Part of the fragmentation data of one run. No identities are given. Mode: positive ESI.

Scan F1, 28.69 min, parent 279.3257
149.1564 [52]
189.1030 [3]
201.1531 [7]
204.8242 [3]
205.1396 [16]
219.1332 [100]
233.1055 [5]
237.7731 [3]
241.9920 [5]
243.3059 [3]
255.8045 [5]

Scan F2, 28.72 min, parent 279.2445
87.1166 [2]
149.1210 [60]
166.8984 [8]
169.1792 [5]
187.2421 [3]
201.1053 [27]
205.0667 [24]
219.1256 [100]
237.1480 [3]

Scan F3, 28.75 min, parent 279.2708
121.1199 [3]
149.1123 [35]
188.9297 [3]
201.0907 [12]
204.8877 [4]
205.1766 [22]
219.1199 [100]
223.1891 [3]
233.1351 [3]
243.2421 [3]

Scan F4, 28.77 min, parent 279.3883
149.1029 [24]
201.0710 [13]
201.2227 [3]
205.1326 [14]
219.1158 [100]

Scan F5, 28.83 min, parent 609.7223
609.4156 [100]
609.5928 [16]

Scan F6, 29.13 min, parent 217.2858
75.2735 [100]
135.0479 [7]
173.1171 [81]
175.1678 [4]

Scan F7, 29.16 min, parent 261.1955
129.1149 [3]
149.0545 [13]
156.1784 [5]
171.9919 [8]
173.1439 [29]
183.1482 [14]
187.1164 [5]
197.1482 [6]
199.2105 [24]
201.2124 [79]
202.2417 [19]
203.1575 [18]
217.2341 [82]
219.2116 [11]
220.0513 [2]
237.9916 [13]
243.1354 [100]
251.2409 [2]

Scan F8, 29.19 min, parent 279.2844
145.1795 [5]
149.0985 [47]
201.0688 [9]
205.1356 [17]
219.1522 [100]
223.2412 [10]
237.0856 [3]

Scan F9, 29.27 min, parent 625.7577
625.3749 [100]
625.5334 [12]

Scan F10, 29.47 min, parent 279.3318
137.1799 [9]
149.0883 [53]
172.0856 [4]
193.9292 [7]
201.0726 [23]
205.1112 [14]
219.1468 [100]
221.0234 [11]
223.2415 [7]
233.1479 [3]
261.1169 [7]

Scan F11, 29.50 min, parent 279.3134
149.1385 [33]
191.2421 [5]
201.1146 [5]
205.0918 [14]
219.1396 [100]
221.1044 [6]
250.9291 [2]
261.1487 [3]

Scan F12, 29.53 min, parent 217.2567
81.0777 [23]
121.2087 [60]
160.1795 [100]

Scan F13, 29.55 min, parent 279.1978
149.1440 [45]
194.0857 [2]
201.0599 [22]
205.0814 [6]
219.0882 [100]
220.0855 [3]

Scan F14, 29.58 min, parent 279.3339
149.0836 [14]
199.1482 [4]
201.1094 [31]
204.8713 [4]
205.1127 [2]
219.1311 [100]
223.2105 [3]
229.0859 [3]
255.9608 [3]

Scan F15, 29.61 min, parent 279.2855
149.1436 [22]
201.1342 [8]
205.0875 [11]
219.1248 [100]
222.2728 [2]
238.0232 [4]
260.0229 [3]

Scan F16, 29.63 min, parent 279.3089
149.1317 [83]
201.1133 [39]
204.9755 [18]
205.2017 [21]
219.1239 [100]
221.2106 [7]
251.0712 [7]
255.9295 [4]
260.3043 [3]
261.2418 [4]
267.3361 [3]

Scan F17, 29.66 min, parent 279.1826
134.9927 [3]
149.1074 [46]
201.0799 [9]
205.1131 [17]
219.1330 [100]
233.2106 [4]
238.0547 [4]
243.1794 [5]

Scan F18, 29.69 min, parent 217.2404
163.2052 [5]
175.0924 [100]
175.9545 [10]
214.9922 [71]

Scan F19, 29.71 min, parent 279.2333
149.1300 [41]
191.1239 [5]
201.1346 [18]
205.1298 [19]
219.1279 [100]

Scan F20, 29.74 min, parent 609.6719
609.3724 [100]
609.5712 [17]

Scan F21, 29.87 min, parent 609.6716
609.4105 [100]
609.5905 [18]

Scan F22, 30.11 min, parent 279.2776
149.1179 [41]
173.1644 [5]
199.2103 [2]
201.0517 [12]
201.2110 [4]
204.7731 [2]
205.1233 [22]
219.1304 [100]
242.8979 [3]

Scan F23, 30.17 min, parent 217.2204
81.0805 [34]
91.0545 [14]
147.9277 [6]
172.1482 [38]
174.9725 [100]
176.0261 [60]
189.2420 [59]
192.8651 [3]
193.0883 [14]

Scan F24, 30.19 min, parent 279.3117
149.0911 [20]
201.0973 [16]
204.8668 [6]
205.1802 [10]
219.1281 [100]
260.9918 [3]

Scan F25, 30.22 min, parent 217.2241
80.9970 [11]
157.1482 [66]
169.9603 [17]
175.0554 [100]
175.1498 [17]
199.1787 [9]

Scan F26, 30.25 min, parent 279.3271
135.1798 [3]
149.0808 [66]
201.1761 [9]
205.1534 [27]
219.1493 [100]
223.2108 [3]
233.2108 [2]
237.1481 [2]

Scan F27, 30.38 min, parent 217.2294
81.2409 [43]
174.9868 [100]
177.0858 [49]

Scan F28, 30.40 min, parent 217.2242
175.0008 [100]
176.0535 [16]
192.9921 [30]
193.9905 [5]
195.1484 [16]
199.2422 [29]

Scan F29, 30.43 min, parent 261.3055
149.1477 [12]
173.2037 [13]
183.1793 [17]
187.2421 [27]
192.0228 [13]
197.1224 [11]
203.2407 [9]
215.2108 [30]
219.0855 [18]
238.1159 [12]
242.3044 [22]
243.1493 [100]

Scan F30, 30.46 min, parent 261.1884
153.1793 [5]
199.1391 [24]
201.1776 [29]
215.1641 [100]
217.0859 [16]
219.1178 [9]
225.1794 [33]
242.2727 [18]
243.1517 [60]

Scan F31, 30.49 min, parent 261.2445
108.0805 [3]
157.1484 [22]
176.2050 [3]
200.9598 [8]
201.2178 [67]
215.0542 [35]
243.1560 [100]

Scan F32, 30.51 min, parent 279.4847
149.1605 [36]
173.0905 [3]
189.2420 [5]
195.2106 [4]
201.1235 [29]
204.9128 [13]
205.2150 [13]
211.1164 [3]
219.1257 [100]
220.1480 [6]
220.9603 [2]
223.1355 [5]
233.0857 [3]
237.8669 [3]
243.2108 [5]
261.1879 [5]

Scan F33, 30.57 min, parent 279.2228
149.1255 [37]
201.1336 [23]
205.2198 [12]
211.9294 [2]
215.1480 [6]
219.1573 [100]
220.2409 [2]
222.7418 [4]
223.2420 [5]

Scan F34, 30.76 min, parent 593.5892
593.3649 [100]
593.5560 [11]
593.8527 [1]

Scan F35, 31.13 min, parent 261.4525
123.0232 [9]
189.1167 [10]
200.8358 [13]
201.9298 [30]
215.2095 [6]
219.1797 [18]
219.9585 [3]
225.1174 [26]
238.2099 [4]
243.1503 [100]

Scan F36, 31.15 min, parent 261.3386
145.1157 [3]
165.1785 [7]
201.2019 [22]
215.0177 [38]
215.2432 [30]
243.1828 [100]

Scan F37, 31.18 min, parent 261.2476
131.0858 [44]
173.1784 [13]
176.1169 [33]
201.1469 [68]
215.2178 [80]
220.0229 [22]
230.2430 [46]
231.2108 [35]
243.1397 [100]

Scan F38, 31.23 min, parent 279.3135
149.1181 [19]
205.0497 [13]
219.1387 [100]
233.0546 [3]

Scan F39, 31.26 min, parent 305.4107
205.0233 [58]
212.2112 [37]
223.1167 [20]
261.1787 [29]
264.0233 [26]
281.7729 [13]
283.9000 [100]
287.1799 [31]

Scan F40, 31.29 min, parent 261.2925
131.0846 [17]
140.9540 [3]
187.2104 [23]
200.8048 [23]
215.2266 [33]
219.1416 [4]
242.9923 [100]
243.2210 [70]

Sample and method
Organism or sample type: Chlosyne lacinia
Run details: material: feces; extract: methanol:water 7:3; method: positive mode, ion trap
Project: C.lacinia e T. diversifolia
Repository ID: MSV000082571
